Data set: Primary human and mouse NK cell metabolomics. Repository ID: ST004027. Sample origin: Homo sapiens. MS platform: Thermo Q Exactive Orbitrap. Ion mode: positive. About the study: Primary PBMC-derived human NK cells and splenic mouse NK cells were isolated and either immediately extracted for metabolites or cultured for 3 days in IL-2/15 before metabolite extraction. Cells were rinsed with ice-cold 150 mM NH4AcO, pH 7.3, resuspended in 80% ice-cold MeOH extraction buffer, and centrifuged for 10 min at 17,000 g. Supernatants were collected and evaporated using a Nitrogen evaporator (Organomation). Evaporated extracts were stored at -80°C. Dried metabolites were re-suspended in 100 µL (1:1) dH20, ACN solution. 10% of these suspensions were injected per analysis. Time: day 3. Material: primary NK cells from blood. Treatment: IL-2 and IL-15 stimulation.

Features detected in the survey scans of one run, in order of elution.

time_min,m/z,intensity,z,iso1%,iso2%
10.28,619.066,3.3e4,-,-,-
10.28,831.751,2.3e4,3,87,-
10.28,280.934,1.1e4,-,-,-
10.28,703.503,9.0e3,-,-,-
10.28,106.050,8.6e3,-,-,-
10.34,830.585,1.0e5,3,117,-
10.34,278.987,9.6e4,-,-,-
10.34,997.105,5.9e4,1,28,-
10.34,188.115,4.5e4,-,-,-
10.34,300.969,3.3e4,-,-,-
10.34,298.187,2.4e4,-,-,-
10.34,250.139,2.3e4,-,-,-
10.34,623.943,2.2e4,2,56,-
10.34,173.117,1.4e4,-,-,-
10.34,157.097,1.3e4,-,-,-
10.34,96.045,5.8e3,-,-,-
10.39,712.790,8.7e4,1,11,-
10.39,996.904,8.6e4,-,-,-
10.39,996.702,7.4e4,-,-,-
10.39,996.503,5.7e4,1,69,-
10.39,623.817,5.4e4,-,-,-
10.39,996.302,3.2e4,1,99,-
10.39,724.071,1.4e4,-,-,-
10.39,699.639,1.3e4,-,-,-
10.39,844.582,1.3e4,-,-,-
10.39,224.979,1.3e4,-,-,-
10.39,79.135,1.1e4,-,-,-
10.39,279.158,1.1e4,-,-,-
10.39,704.068,9.2e3,-,-,-
10.44,142.938,1.3e5,-,-,-
10.44,212.086,7.6e4,-,-,-
10.44,635.140,5.1e4,-,-,-
10.44,137.983,5.0e4,-,-,-
10.44,262.887,4.9e4,-,-,-
10.44,202.997,3.9e4,-,-,-
10.44,140.143,2.9e4,-,-,-
10.44,212.078,2.2e4,-,-,-
10.44,368.257,1.8e4,-,-,-
10.44,179.981,1.4e4,-,-,-
10.44,202.958,1.3e4,-,-,-
10.44,354.025,1.2e4,-,-,-
10.44,212.114,1.2e4,-,-,-
10.44,111.044,1.1e4,-,-,-
10.44,119.086,1.1e4,-,-,-
10.44,228.123,1.1e4,-,-,-
10.44,112.116,1.1e4,-,-,-
10.44,167.106,9.9e3,-,-,-
10.44,226.107,9.8e3,-,-,-
10.44,153.127,9.5e3,-,-,-
10.44,179.048,8.0e3,-,-,-
10.44,179.064,7.7e3,-,-,-
10.50,189.159,8.3e4,-,-,-
10.50,164.920,5.0e4,-,-,-
10.50,201.160,1.7e4,-,-,-
10.50,212.072,8.8e3,-,-,-
10.56,113.109,7.3e3,-,-,-
10.61,160.075,4.5e4,-,-,-
10.61,261.120,1.0e4,-,-,-
10.61,312.970,1.0e4,-,-,-
10.61,190.050,6.8e3,-,-,-
10.66,230.990,1.1e5,-,-,-
10.66,139.002,8.5e4,-,-,-
10.66,111.008,6.1e4,-,-,-
10.66,215.005,4.9e4,-,-,-
10.66,157.013,3.5e4,-,-,-
10.66,215.007,3.3e4,-,-,-
10.66,276.019,3.1e4,-,-,-
10.66,150.040,2.9e4,-,-,-
10.66,235.056,2.8e4,-,-,-
10.66,658.026,2.7e4,-,-,-
10.66,191.066,2.4e4,-,-,-
10.66,214.647,1.2e4,-,-,-
10.66,172.152,1.1e4,-,-,-
10.66,169.086,1.0e4,-,-,-
10.66,280.096,1.0e4,-,-,-
10.66,112.108,9.2e3,-,-,-
10.66,185.128,9.1e3,-,-,-
10.66,153.091,9.0e3,-,-,-
10.66,841.782,8.5e3,-,-,-
10.66,129.091,6.3e3,-,-,-
10.66,133.101,6.2e3,-,-,-
10.71,239.138,1.0e5,1,13,-
10.71,129.018,9.7e4,-,-,-
10.71,484.974,9.7e4,-,-,-
10.71,506.943,8.4e4,1,19,-
10.71,429.012,8.3e4,1,22,-
10.71,289.980,7.7e4,-,-,-
10.71,194.030,5.9e4,-,-,-
10.71,166.035,5.4e4,-,-,-
10.71,172.116,5.3e4,-,-,-
10.71,212.040,5.0e4,-,-,-
10.71,115.087,4.9e4,-,-,-
10.71,171.014,4.5e4,-,-,-
10.71,290.977,4.4e4,-,-,-
10.71,140.055,4.0e4,-,-,-
10.71,698.971,3.6e4,-,-,-
10.71,277.198,3.2e4,-,-,-
10.71,272.007,3.1e4,-,-,-
10.71,428.999,3.0e4,-,-,-
10.71,139.018,2.8e4,-,-,-
